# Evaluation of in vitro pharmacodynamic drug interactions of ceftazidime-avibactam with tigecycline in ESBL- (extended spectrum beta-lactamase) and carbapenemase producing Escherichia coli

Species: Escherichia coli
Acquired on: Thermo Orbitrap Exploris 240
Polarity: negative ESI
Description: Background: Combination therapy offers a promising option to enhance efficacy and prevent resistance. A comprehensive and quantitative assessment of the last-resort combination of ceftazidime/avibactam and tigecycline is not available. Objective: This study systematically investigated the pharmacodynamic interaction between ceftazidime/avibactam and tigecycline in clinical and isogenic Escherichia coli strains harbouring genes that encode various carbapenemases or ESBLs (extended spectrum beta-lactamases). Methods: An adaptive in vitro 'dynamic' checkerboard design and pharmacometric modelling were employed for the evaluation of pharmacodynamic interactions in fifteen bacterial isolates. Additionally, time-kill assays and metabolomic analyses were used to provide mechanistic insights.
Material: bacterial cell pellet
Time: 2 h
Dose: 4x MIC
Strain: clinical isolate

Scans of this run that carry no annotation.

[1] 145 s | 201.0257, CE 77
59.0140 : 999
201.0264 : 100
47.1573 : 84

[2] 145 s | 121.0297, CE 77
121.0296 : 999
78.3677 : 141

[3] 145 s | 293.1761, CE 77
221.1548 : 999
236.1057 : 666
220.1472 : 497
192.1159 : 63
71.0141 : 60
274.8814 : 53
293.1778 : 52
96.9605 : 44
220.1215 : 44
193.1600 : 42
221.1824 : 38

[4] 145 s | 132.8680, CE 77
132.8681 : 999
65.0147 : 18
79.9558 : 17

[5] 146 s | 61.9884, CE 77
61.9885 : 999
45.9935 : 72

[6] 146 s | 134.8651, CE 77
134.8656 : 999
92.0255 : 527
65.0146 : 114
66.0099 : 67
99.9260 : 49

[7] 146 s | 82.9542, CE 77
82.9543 : 999
41.0146 : 214
66.9594 : 143
41.9986 : 51
40.0066 : 35
68.0016 : 34

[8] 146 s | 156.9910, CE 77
59.0139 : 999
41.0286 : 143

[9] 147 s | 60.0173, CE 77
60.0173 : 999

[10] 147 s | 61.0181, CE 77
61.0182 : 999

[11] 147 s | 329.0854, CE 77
61.9887 : 999
94.2135 : 470
82.2496 : 423
94.9339 : 376

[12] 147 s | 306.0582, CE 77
61.9883 : 999
57.9965 : 514

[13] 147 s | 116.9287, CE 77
116.9286 : 999
99.9259 : 380
93.6942 : 47
90.0105 : 40
53.4958 : 35

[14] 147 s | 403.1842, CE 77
61.9884 : 999
223.1099 : 171
340.1875 : 168
209.1357 : 129
114.0766 : 127

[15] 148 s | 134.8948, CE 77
92.0256 : 999
134.8946 : 565
65.0145 : 262
66.0099 : 93
99.9260 : 84
133.0150 : 31

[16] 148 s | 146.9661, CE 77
61.9884 : 999
45.9936 : 33

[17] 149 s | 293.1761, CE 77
221.1549 : 999
236.1058 : 622
220.1471 : 487
192.1163 : 72
274.8799 : 57
71.0142 : 56
96.9602 : 48
193.1606 : 46

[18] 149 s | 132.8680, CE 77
132.8681 : 999
65.0147 : 40

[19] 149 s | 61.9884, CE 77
61.9885 : 999
45.9935 : 61

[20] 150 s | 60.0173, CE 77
60.0173 : 999

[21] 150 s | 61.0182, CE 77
61.0182 : 999

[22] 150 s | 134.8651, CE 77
134.8656 : 999
92.0255 : 680
65.0146 : 155
66.0099 : 62
99.9259 : 51
80.9652 : 50
41.0145 : 27

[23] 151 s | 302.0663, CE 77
176.8205 : 999
215.0840 : 991
281.1413 : 990
196.2487 : 933

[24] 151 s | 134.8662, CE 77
134.8657 : 999
92.0255 : 749
65.0147 : 173
66.0098 : 75
80.9652 : 51
99.9258 : 42

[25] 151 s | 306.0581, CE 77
61.9886 : 999
50.3311 : 398
141.8542 : 360
53.8729 : 342
98.7184 : 329
95.6059 : 324
112.8362 : 317

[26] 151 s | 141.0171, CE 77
59.0139 : 999

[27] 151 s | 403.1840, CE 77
61.9886 : 999
116.0717 : 488
143.4430 : 364
166.4910 : 341
59.1456 : 331
51.5744 : 321
181.6833 : 310
103.7892 : 310
62.3076 : 292

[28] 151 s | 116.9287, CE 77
116.9287 : 999
99.9259 : 331
78.0917 : 38
103.9806 : 38

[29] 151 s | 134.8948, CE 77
92.0255 : 999
134.8947 : 512
65.0146 : 202
80.9653 : 103
66.0099 : 98
99.9261 : 72
41.0146 : 49

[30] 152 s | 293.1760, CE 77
221.1548 : 999
236.1057 : 682
220.1469 : 501
274.8810 : 72
71.0139 : 59
192.1157 : 50
293.1794 : 41
135.0319 : 38
96.9605 : 37
193.1591 : 30
